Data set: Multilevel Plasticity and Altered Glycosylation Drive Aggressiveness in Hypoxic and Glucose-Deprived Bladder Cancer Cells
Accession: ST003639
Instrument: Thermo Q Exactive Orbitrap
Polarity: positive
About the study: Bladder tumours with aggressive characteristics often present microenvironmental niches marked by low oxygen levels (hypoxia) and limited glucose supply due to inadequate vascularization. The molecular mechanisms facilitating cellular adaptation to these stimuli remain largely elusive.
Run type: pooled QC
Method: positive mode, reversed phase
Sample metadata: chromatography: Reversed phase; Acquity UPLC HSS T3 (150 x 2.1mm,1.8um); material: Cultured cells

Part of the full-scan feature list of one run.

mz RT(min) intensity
117.091 7.44 8.0e4
446.420 7.44 7.5e4
283.631 7.46 1.1e5
186.981 7.46 8.8e4
466.329 7.46 8.6e4
80.025 7.46 6.7e4
253.180 7.48 3.0e5
294.264 7.48 2.1e5
314.341 7.48 1.1e5
197.117 7.48 7.7e4
138.091 7.48 6.7e4
452.373 7.48 6.7e4
127.982 7.48 5.4e4
277.237 7.50 3.0e5
570.355 7.50 1.8e5
371.264 7.50 1.6e5
304.655 7.50 1.0e5
219.113 7.50 5.0e4
232.968 7.50 4.5e4
374.363 7.52 1.5e5
143.049 7.52 5.7e4
127.075 7.54 1.3e5
179.118 7.54 9.4e4
211.133 7.54 7.1e4
190.957 7.54 5.8e4
136.016 7.57 1.8e5
453.167 7.57 9.7e4
219.195 7.57 9.5e4
97.534 7.57 6.6e4
313.143 7.57 5.8e4
149.017 7.57 5.2e4
211.039 7.57 5.0e4
267.647 7.59 1.2e5
288.160 7.59 1.1e5
537.166 7.59 8.9e4
199.999 7.59 8.4e4
514.483 7.59 7.4e4
148.112 7.59 6.6e4
245.078 7.59 5.7e4
440.373 7.61 1.1e5
498.460 7.61 5.2e4
134.060 7.61 4.2e4
154.997 7.63 1.1e5
356.352 7.63 7.8e4
371.766 7.63 7.5e4
83.039 7.63 6.5e4
538.163 7.63 5.3e4
611.183 7.63 4.6e4
296.971 7.65 2.3e5
140.021 7.65 9.8e4
111.541 7.65 9.3e4
180.044 7.65 9.1e4
143.011 7.65 7.5e4
114.059 7.65 6.8e4
154.123 7.65 6.2e4
181.159 7.65 6.2e4
211.169 7.65 5.7e4
328.936 7.65 4.5e4
399.770 7.68 2.7e5
112.018 7.68 1.9e5
398.762 7.68 1.0e5
408.323 7.68 9.5e4
102.038 7.68 5.6e4
135.102 7.68 5.6e4
269.211 7.68 5.2e4
128.144 7.68 5.2e4
190.122 7.68 5.2e4
125.991 7.68 4.7e4
263.200 7.70 1.1e5
255.195 7.70 7.4e4
271.115 7.70 7.0e4
219.113 7.70 4.9e4
102.031 7.70 4.9e4
392.288 7.72 5.8e4
782.567 7.72 4.1e4
454.293 7.76 2.2e5
208.039 7.76 2.2e5
136.016 7.76 1.7e5
127.076 7.76 1.2e5
238.943 7.76 8.4e4
101.080 7.76 8.0e4
413.266 7.76 7.3e4
385.902 7.76 5.8e4
125.982 7.76 5.4e4
136.064 7.78 2.0e5
279.138 7.78 5.5e4
399.265 7.81 8.4e4
167.070 7.81 6.1e4
141.127 7.81 4.5e4
280.171 7.83 7.2e4
207.159 7.83 5.8e4
413.279 7.83 4.9e4
288.160 7.85 2.4e5
580.291 7.85 1.0e5
282.905 7.85 5.8e4
247.227 7.85 5.4e4
271.188 7.85 4.6e4
168.138 7.87 5.4e4
110.522 7.89 1.7e5
214.216 7.89 1.1e5
